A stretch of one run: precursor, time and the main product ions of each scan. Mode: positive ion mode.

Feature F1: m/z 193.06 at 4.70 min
80.982 → 10.72, 82.920 → 34.03, 90.905 → 15.21, 102.953 → 7.13,
107.047 → 14.84, 109.031 → 14.98, 111.018 → 18.64, 119.152 → 10.82,
121.128 → 3.40, 121.978 → 4.03, 124.944 → 34.16, 129.097 → 14.67,
132.944 → 11.44, 135.084 → 8.51, 135.860 → 4.84, 137.020 → 40.33,
140.042 → 3.70, 147.062 → 28.30, 149.101 → 8.73, 149.968 → 28.25,
152.010 → 8.28, 157.053 → 18.57, 162.956 → 25.39, 165.092 → 100.00,
165.892 → 6.18, 171.165 → 8.93, 178.104 → 18.90, 183.048 → 12.92

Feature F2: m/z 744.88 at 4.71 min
419.191 → 11.24, 437.314 → 10.69, 461.235 → 44.17, 462.262 → 29.00,
463.371 → 100.00, 487.679 → 13.02, 555.353 → 10.41, 581.699 → 10.35,
582.541 → 10.71, 608.721 → 10.75, 618.484 → 13.71, 626.005 → 29.57,
626.976 → 43.95, 628.098 → 57.42, 628.781 → 53.17, 676.322 → 41.72,
684.538 → 20.26, 686.071 → 56.64, 687.099 → 17.52, 699.735 → 13.13,
700.588 → 17.47, 701.513 → 17.08, 707.470 → 19.14, 708.457 → 27.73,
712.299 → 9.56, 716.210 → 9.66, 725.356 → 37.23, 726.378 → 25.20

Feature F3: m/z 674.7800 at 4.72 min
284.095 → 14.99, 355.280 → 15.56, 416.721 → 12.19, 548.632 → 12.83,
554.556 → 11.61, 555.913 → 44.46, 556.756 → 46.19, 558.059 → 61.77,
558.664 → 100.00, 559.341 → 16.85, 570.753 → 12.43, 606.590 → 20.84,
614.214 → 35.23, 615.133 → 16.58, 616.160 → 80.91, 617.188 → 31.32,
630.243 → 33.67, 631.541 → 18.75, 635.729 → 15.31, 636.716 → 27.44,
638.116 → 81.15, 639.107 → 12.11, 643.700 → 10.77, 645.577 → 13.51,
653.858 → 13.13, 656.219 → 95.21, 657.328 → 26.32, 664.245 → 12.92

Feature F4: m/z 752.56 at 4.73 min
470.758 → 21.55, 488.575 → 19.91, 514.357 → 15.80, 520.552 → 21.17,
547.537 → 14.65, 622.007 → 14.43, 631.757 → 23.21, 633.345 → 37.67,
634.081 → 28.78, 635.721 → 72.90, 636.932 → 36.87, 671.441 → 30.86,
691.307 → 50.68, 692.489 → 36.04, 693.284 → 70.56, 694.244 → 100.00,
695.313 → 15.37, 705.809 → 20.65, 707.350 → 26.71, 708.279 → 35.91,
714.654 → 23.75, 715.376 → 85.60, 716.303 → 32.96, 723.437 → 24.16,
724.569 → 14.11, 733.205 → 92.82, 734.402 → 29.91, 737.324 → 16.04

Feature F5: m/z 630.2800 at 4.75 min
295.130 → 8.81, 433.277 → 14.84, 451.286 → 11.53, 453.470 → 14.78,
467.505 → 8.22, 510.358 → 64.01, 511.344 → 100.00, 512.404 → 26.59,
513.205 → 16.54, 513.988 → 13.95, 560.770 → 11.65, 561.389 → 35.01,
562.316 → 7.66, 564.389 → 9.74, 569.227 → 13.38, 570.649 → 21.46,
571.390 → 77.69, 572.327 → 23.40, 580.448 → 43.60, 583.195 → 11.29,
585.366 → 9.69, 591.198 → 16.03, 593.205 → 52.64, 594.313 → 17.58,
598.425 → 89.31, 599.492 → 28.47, 611.419 → 26.83, 612.331 → 21.42

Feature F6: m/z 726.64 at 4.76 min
389.122 → 13.83, 423.108 → 16.33, 490.676 → 7.47, 492.689 → 13.82,
497.477 → 8.03, 606.717 → 14.84, 607.780 → 22.74, 608.564 → 77.78,
609.734 → 29.08, 610.558 → 100.00, 622.193 → 8.09, 665.413 → 12.78,
666.434 → 27.42, 667.331 → 21.23, 668.299 → 36.11, 668.995 → 29.98,
681.300 → 8.92, 683.455 → 8.95, 685.647 → 7.60, 687.201 → 12.12,
688.058 → 9.55, 689.390 → 19.79, 690.438 → 23.91, 694.689 → 7.36,
695.439 → 7.86, 707.374 → 21.18, 708.407 → 38.89, 709.442 → 15.49

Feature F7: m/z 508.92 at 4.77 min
274.991 → 5.45, 382.760 → 4.82, 390.380 → 6.66, 391.116 → 15.03,
392.132 → 10.55, 392.961 → 21.19, 433.374 → 4.27, 449.158 → 5.89,
450.022 → 8.61, 451.156 → 45.65, 452.292 → 15.80, 453.239 → 4.47,
462.265 → 9.68, 463.268 → 4.71, 464.232 → 19.95, 465.162 → 10.08,
466.226 → 5.16, 468.022 → 5.22, 472.182 → 13.57, 473.094 → 12.81,
479.206 → 7.73, 480.250 → 6.48, 481.557 → 6.56, 482.981 → 4.22,
488.521 → 5.75, 490.236 → 100.00, 491.311 → 36.11, 493.141 → 20.92

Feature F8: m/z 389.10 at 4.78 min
217.050 → 100.00, 234.995 → 3.47, 271.234 → 29.47, 272.976 → 18.52,
289.260 → 39.99, 293.206 → 24.40, 294.181 → 6.59, 309.122 → 3.93,
317.351 → 6.11, 320.258 → 3.79, 326.224 → 3.98, 328.923 → 20.75,
330.372 → 3.86, 331.094 → 15.39, 332.120 → 13.92, 339.298 → 6.99,
344.066 → 4.83, 346.233 → 3.74, 347.139 → 4.79, 350.284 → 5.05,
352.270 → 13.85, 353.123 → 35.23, 357.268 → 6.45, 359.170 → 68.26,
360.114 → 4.61, 361.210 → 4.21, 370.434 → 30.71, 371.222 → 51.32

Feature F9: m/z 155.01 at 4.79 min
56.958 → 5.73, 69.982 → 22.89, 82.057 → 2.90, 99.059 → 11.99,
109.094 → 2.78, 127.047 → 100.00, 135.988 → 10.49, 136.840 → 8.73,
138.042 → 3.56, 145.006 → 2.54

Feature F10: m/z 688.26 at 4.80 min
325.213 → 13.51, 513.122 → 12.57, 527.401 → 13.24, 560.489 → 27.66,
561.359 → 21.90, 569.112 → 74.17, 570.098 → 29.52, 571.150 → 100.00,
572.177 → 36.11, 589.286 → 12.56, 605.333 → 19.37, 607.473 → 16.65,
627.191 → 43.14, 628.483 → 52.59, 629.317 → 76.07, 630.251 → 49.29,
630.918 → 16.31, 641.329 → 17.05, 643.347 → 18.63, 644.264 → 18.92,
648.998 → 17.48, 651.138 → 57.37, 651.741 → 29.15, 656.118 → 15.12,
657.279 → 17.25, 659.613 → 12.96, 669.302 → 32.32, 670.250 → 38.28

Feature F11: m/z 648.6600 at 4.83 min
427.454 → 2.61, 444.245 → 16.59, 449.374 → 8.69, 450.361 → 4.30,
459.405 → 4.48, 462.387 → 3.00, 471.298 → 10.06, 472.412 → 2.62,
480.287 → 100.00, 481.352 → 30.62, 484.229 → 2.46, 502.336 → 63.38,
503.400 → 23.05, 520.532 → 3.74, 530.291 → 5.92, 531.939 → 4.45,
588.247 → 5.60, 589.286 → 6.34, 590.310 → 11.24, 598.390 → 11.00,
599.480 → 3.74, 602.346 → 3.06, 603.389 → 2.75, 612.222 → 3.92,
616.380 → 19.38, 617.341 → 7.05, 629.557 → 4.10, 630.507 → 4.91

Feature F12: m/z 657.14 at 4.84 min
422.968 → 16.44, 424.345 → 14.78, 538.089 → 14.15, 538.707 → 47.90,
539.777 → 23.18, 540.697 → 76.51, 541.394 → 13.04, 550.405 → 12.55,
576.548 → 12.33, 582.339 → 14.61, 585.081 → 12.22, 589.045 → 15.16,
596.366 → 31.96, 597.111 → 25.37, 598.021 → 51.81, 598.655 → 32.06,
599.391 → 50.10, 607.310 → 19.62, 612.306 → 32.23, 613.247 → 30.37,
618.319 → 51.95, 620.227 → 100.00, 621.347 → 73.73, 624.540 → 12.85,
627.329 → 13.34, 638.591 → 18.49, 639.294 → 26.61, 641.508 → 14.58

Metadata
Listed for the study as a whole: Pseudoalteromonas sp OT59, Penicillium citrinum
Instrument: LTQ FT
Title: Interaction between Pseudoalteromonas sp OT59 and Penicillium citrinum
